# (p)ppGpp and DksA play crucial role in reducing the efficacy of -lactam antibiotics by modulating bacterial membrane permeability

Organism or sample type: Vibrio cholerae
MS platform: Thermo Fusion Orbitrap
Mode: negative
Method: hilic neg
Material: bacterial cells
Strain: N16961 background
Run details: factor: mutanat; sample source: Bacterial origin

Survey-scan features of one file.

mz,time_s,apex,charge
647.9719,437,4.0e4,-
364.9610,437,3.7e4,-
314.9690,437,3.5e4,-
348.9663,437,3.2e4,-
550.9493,437,3.0e4,-
402.9745,437,2.9e4,-
600.9707,437,2.8e4,-
640.9643,437,2.7e4,-
518.9676,437,2.1e4,-
266.9631,437,2.1e4,-
758.9676,437,2.0e4,-
430.9690,437,1.9e4,-
748.9455,437,1.9e4,-
479.9782,437,1.8e4,-
329.9879,437,1.5e4,-
464.9595,437,1.3e4,-
620.9680,439,5.7e4,-
594.9901,439,5.6e4,-
635.9921,439,5.5e4,-
194.9887,439,4.6e4,-
198.9755,439,4.5e4,-
545.9727,439,4.4e4,-
825.9765,439,4.4e4,-
803.9633,439,4.3e4,-
927.9709,439,4.1e4,-
577.0100,439,4.1e4,-
714.9550,439,4.1e4,-
282.9579,439,4.0e4,-
304.9561,439,3.9e4,-
884.9579,439,3.8e4,-
796.9567,439,3.6e4,-
878.9600,439,3.5e4,-
579.9664,439,3.4e4,-
140.9630,439,3.2e4,-
141.0679,439,3.1e4,-
830.9489,439,3.1e4,-
102.9566,439,3.0e4,-
682.9732,439,3.0e4,-
729.9755,439,2.9e4,-
546.9803,439,2.8e4,-
140.9467,439,2.8e4,-
606.9706,439,2.8e4,-
446.9639,439,2.6e4,-
866.0331,439,2.6e4,-
143.0252,439,2.6e4,-
260.9760,439,2.4e4,-
994.9556,439,2.4e4,-
484.9774,439,1.9e4,-
662.4723,439,1.8e4,-
702.9710,441,5.7e4,-
743.9729,441,5.6e4,2
553.9886,441,5.2e4,-
885.9656,441,4.1e4,-
650.4911,441,3.7e4,-
966.9596,441,3.1e4,1
639.9563,441,2.8e4,-
141.0871,441,2.8e4,-
512.9870,441,2.7e4,-
587.4765,441,2.5e4,2
140.9728,441,2.5e4,-
141.0571,441,2.3e4,-
140.9819,441,2.3e4,-
140.9658,441,2.3e4,-
140.9775,441,1.9e4,-
755.9543,441,1.7e4,-
200.9726,441,1.7e4,-
472.0369,443,5.3e4,-
661.9697,443,5.3e4,-
751.4824,443,5.2e4,-
142.9958,443,5.2e4,-
687.0073,443,4.7e4,-
932.5293,443,4.3e4,-
710.4811,443,4.2e4,2
866.9781,443,4.0e4,-
732.4938,443,3.9e4,-
790.0346,443,3.6e4,-
907.9789,443,3.3e4,-
688.9737,443,3.0e4,-
676.9935,443,3.0e4,-
884.0180,443,2.7e4,-
553.0119,443,2.7e4,-
872.0384,443,2.6e4,-
141.0862,443,2.4e4,-
960.9627,443,2.4e4,-
504.9713,443,2.4e4,-
913.0389,443,2.4e4,-
763.4631,443,2.1e4,2
822.9829,443,2.0e4,-
512.9723,443,1.6e4,-
316.9842,443,1.6e4,-
821.5062,444,5.2e4,-
673.0286,444,5.2e4,-
761.0135,444,5.0e4,-
833.4861,444,4.9e4,-
903.5088,444,4.8e4,-
925.0204,444,4.2e4,-
720.0120,444,3.9e4,-
784.9745,444,3.8e4,-
669.4792,444,3.8e4,-
915.4884,444,3.6e4,-
645.0162,444,3.5e4,-
912.9522,444,3.5e4,-
787.9891,444,3.4e4,-
879.5476,444,3.1e4,-
966.0215,444,2.8e4,-
685.9773,444,2.7e4,-
942.9988,444,2.6e4,-
603.9729,444,2.4e4,-
222.9881,444,2.3e4,-
948.9821,444,2.3e4,-
764.9773,444,2.3e4,-
140.9643,444,2.3e4,-
609.4894,444,2.2e4,-
140.0087,444,2.2e4,-
927.4700,444,2.1e4,-
920.0475,446,5.8e4,-
813.9959,446,5.2e4,-
895.9991,446,5.0e4,-
937.0008,446,4.8e4,-
985.5114,446,4.3e4,2
978.0022,446,4.0e4,-
567.9861,446,3.9e4,-
225.1108,446,3.2e4,-
831.0357,446,3.0e4,2
679.0100,446,2.6e4,-
686.5198,446,2.5e4,-
814.4971,446,2.5e4,-
171.0274,446,2.4e4,-
658.9764,446,2.0e4,-
904.9863,446,1.9e4,-
127.0188,446,1.7e4,-
703.4737,446,1.7e4,-
826.4777,446,1.6e4,-
577.5664,446,1.5e4,-
692.9914,446,1.4e4,-
617.2213,446,1.3e4,-
862.5068,448,5.8e4,-
140.9189,448,5.1e4,-
955.9890,448,4.9e4,-
82.0031,448,4.2e4,-
727.5214,448,3.9e4,-
897.5305,448,3.9e4,-
347.0199,448,3.7e4,-
721.9593,448,3.4e4,-
528.9853,448,3.2e4,-
691.2092,448,2.5e4,-
140.8327,448,2.3e4,-
610.9882,448,2.3e4,-
140.9746,448,2.0e4,-
799.9700,448,1.8e4,-
735.0062,448,1.5e4,-
828.9906,450,5.2e4,-
303.6110,450,4.9e4,-
306.4455,450,4.8e4,-
705.9862,450,4.1e4,-
676.9639,450,3.9e4,-
389.0598,450,3.9e4,-
385.0086,450,3.9e4,-
942.9422,450,3.4e4,-
222.9787,450,3.4e4,-
840.9702,450,3.0e4,-
223.9087,450,2.9e4,-
222.1365,450,2.9e4,-
386.9314,450,2.8e4,-
881.9729,450,2.6e4,-
528.9671,450,2.1e4,-
404.9979,451,5.4e4,-
500.9773,451,3.1e4,-
606.9989,451,2.6e4,-
576.9522,451,2.3e4,-
428.9770,451,2.0e4,-
368.9769,453,4.9e4,-
320.9713,453,3.5e4,-
232.9656,453,2.7e4,-
548.9574,453,2.7e4,-
346.9740,453,2.2e4,-
141.1154,453,2.0e4,-
386.9435,453,1.8e4,-
344.9584,455,5.8e4,-
134.0471,455,4.0e4,-
100.9855,455,2.1e4,-
304.9401,455,1.2e4,-
450.9228,455,6.1e3,-
654.9216,455,5.4e3,-
302.9478,457,2.0e4,-
384.9509,457,1.9e4,-
524.9387,457,1.8e4,-
222.9369,457,1.3e4,-
484.9198,457,9.9e3,-
248.9397,457,9.0e3,-
207.0462,457,8.6e3,-
630.9032,457,8.3e3,-
442.9093,457,6.9e3,-
146.9659,457,6.5e3,-
368.9196,457,6.2e3,-
500.9517,457,5.9e3,-
662.9084,457,5.6e3,-
204.9133,457,5.4e3,-
664.9003,457,5.4e3,-
120.9486,457,4.9e3,-
442.9355,458,1.9e4,-
402.9170,458,1.3e4,-
118.9516,458,1.3e4,-
646.9343,458,9.5e3,-
564.9312,458,9.1e3,-
566.9230,458,9.0e3,-
418.9485,458,8.5e3,-
286.9166,458,6.6e3,-
548.8996,458,6.1e3,-
622.8900,458,5.8e3,-
680.8746,458,5.6e3,-
516.9255,458,5.3e3,-
606.9159,458,5.0e3,-
196.9834,458,4.5e3,-
220.9447,460,2.8e4,-
435.2697,460,1.5e4,-
320.9140,460,1.5e4,-
74.9617,460,1.3e4,-
400.9249,460,1.3e4,-
582.8970,460,1.1e4,-
418.8908,460,1.1e4,-
540.8867,460,8.1e3,-
131.0348,460,7.7e3,-
466.8967,460,7.6e3,-
360.9065,460,6.8e3,-
278.9034,460,6.7e3,-
318.9218,462,1.7e4,-
482.9280,462,1.1e4,-
622.9159,462,7.5e3,-
646.8769,462,7.3e3,-
332.0592,462,6.1e3,-
338.9426,462,5.8e3,-
606.8586,462,5.5e3,-
476.8494,462,5.1e3,-
143.9784,462,5.1e3,-
322.9112,462,4.8e3,-
123.0562,462,4.5e3,-
134.0471,464,5.6e4,-
133.0141,464,5.0e4,-
336.9453,464,1.6e4,-
119.9468,464,9.5e3,-
638.8898,464,7.2e3,-
564.8737,464,5.8e3,-
696.8487,464,5.5e3,-
158.1266,464,4.8e3,-
326.1108,464,4.7e3,-
144.0664,464,4.6e3,-
238.9108,465,2.1e4,-
516.8678,465,1.2e4,-
500.8941,465,1.1e4,-
434.9223,465,9.2e3,-
474.9408,465,8.5e3,-
298.9318,465,7.8e3,-
580.9052,465,6.9e3,-
524.8553,465,5.8e3,-
502.8914,465,5.3e3,-
296.8696,465,5.1e3,-
169.0869,465,4.9e3,-
638.8640,465,4.7e3,-
121.9439,465,4.5e3,-
376.9637,467,1.9e4,-
375.2484,467,1.4e4,-
376.8805,467,1.1e4,-
146.0457,467,1.0e4,-
598.8710,467,8.5e3,-
384.8936,467,8.4e3,-
154.9281,467,6.6e3,-
400.8675,467,6.5e3,-
492.8238,467,5.7e3,-
196.9001,467,5.2e3,-
89.0242,469,5.4e4,-
338.9890,469,1.3e4,-
614.8453,469,9.5e3,-
498.9021,469,8.4e3,-
458.8836,469,6.4e3,-
346.0560,469,6.3e3,-
540.8291,469,6.1e3,-
380.9350,469,5.8e3,-
256.9393,469,5.3e3,-
580.8477,469,4.8e3,-
532.8994,469,4.7e3,-
360.9324,471,3.2e4,-
254.9421,471,1.1e4,-
259.0226,471,1.1e4,-
73.0293,471,8.7e3,-
556.8607,471,8.4e3,-
302.8904,471,6.6e3,-
312.9009,471,6.5e3,-
410.8780,471,6.5e3,-
712.8226,471,5.1e3,-
396.8438,471,4.7e3,-
92.9278,473,3.5e4,-
236.9186,473,2.3e4,-
180.8399,473,9.1e3,-
240.9080,473,8.0e3,-
354.9166,473,7.2e3,-
352.9192,474,1.8e4,-
540.9125,474,1.2e4,-
232.9755,474,9.3e3,-
387.2755,474,9.0e3,-
396.9088,474,8.4e3,-
474.8574,474,6.8e3,-
420.8884,474,6.5e3,-
394.9298,474,5.7e3,-
274.8874,474,5.5e3,-
638.8068,474,5.0e3,-
556.8029,474,4.9e3,-
294.9606,476,2.0e4,-
336.8880,476,1.7e4,-
434.8647,476,1.5e4,-
312.8435,476,8.2e3,-
534.8397,476,7.3e3,-
518.8654,476,5.5e3,-
494.8862,476,4.6e3,-
278.9293,478,4.4e4,-
458.9095,478,1.3e4,-
78.9589,478,1.3e4,-
154.0621,478,1.0e4,-
280.9274,478,9.8e3,-
132.8677,478,8.8e3,-
450.8963,478,8.6e3,-
328.8747,478,7.8e3,-
490.8315,478,7.7e3,-
147.0297,478,6.0e3,-
214.9495,478,5.5e3,-
394.8462,478,5.4e3,-
428.8490,478,5.2e3,-
494.8209,478,5.1e3,-
161.9445,478,4.9e3,-
514.8760,480,7.0e3,-
220.8873,480,6.6e3,-
134.8647,480,6.1e3,-
135.0310,480,5.5e3,-
376.8230,480,5.0e3,-
110.0246,480,4.8e3,-
117.0192,481,2.6e4,-
94.9249,481,2.5e4,-
294.8773,481,9.9e3,-
392.8545,481,9.4e3,-
338.8853,481,8.9e3,-
171.8742,481,8.1e3,-
436.8625,481,5.6e3,-
214.8663,481,5.5e3,-
362.9306,481,4.6e3,-
374.2451,483,5.2e4,-
254.8848,483,3.1e4,-
116.0715,483,1.7e4,-
416.8989,483,9.8e3,-
129.0192,483,7.0e3,-
590.8019,483,5.2e3,-
132.0565,483,4.5e3,-
191.0197,485,1.3e4,-
256.8820,485,1.1e4,-
180.8399,485,9.3e3,-
372.8644,485,6.0e3,-
510.7949,485,6.0e3,-
452.8938,485,5.7e3,-
330.8718,485,5.5e3,-
127.0148,485,5.0e3,-
194.9466,487,1.3e4,-
412.8829,487,6.8e3,-
378.9045,487,6.4e3,-
470.8415,487,5.1e3,-
532.8419,489,1.1e4,-
556.8865,489,9.3e3,-
572.8346,489,5.7e3,-
96.9219,489,5.3e3,-
498.8446,489,5.1e3,-
312.9268,489,4.7e3,-
410.8203,490,6.9e3,-
248.8687,490,5.8e3,-
238.9167,490,4.9e3,-
108.9018,492,2.8e4,-
113.0606,492,5.4e3,-
608.7721,492,5.0e3,-
314.8407,492,4.9e3,-
412.8178,494,5.6e3,-
606.7757,494,5.1e3,-
100.9854,494,5.0e3,-
176.8433,496,1.7e4,-
212.8741,496,8.1e3,-
654.8638,496,5.6e3,-
572.7772,496,5.4e3,-
382.8864,496,4.9e3,-
130.9571,496,4.7e3,-
118.9693,497,4.0e4,-
352.8619,497,2.6e4,-
169.8771,497,1.8e4,-
314.9058,497,8.0e3,-
114.0559,497,6.7e3,-
280.9085,497,5.1e3,-
318.8644,499,8.6e3,-
290.8614,499,6.7e3,-
388.8385,499,6.6e3,-
508.7979,499,6.4e3,-
392.7971,499,6.3e3,-
380.8895,499,5.9e3,-
121.0391,499,5.1e3,-
466.7870,499,5.0e3,-
630.8194,501,7.6e3,-
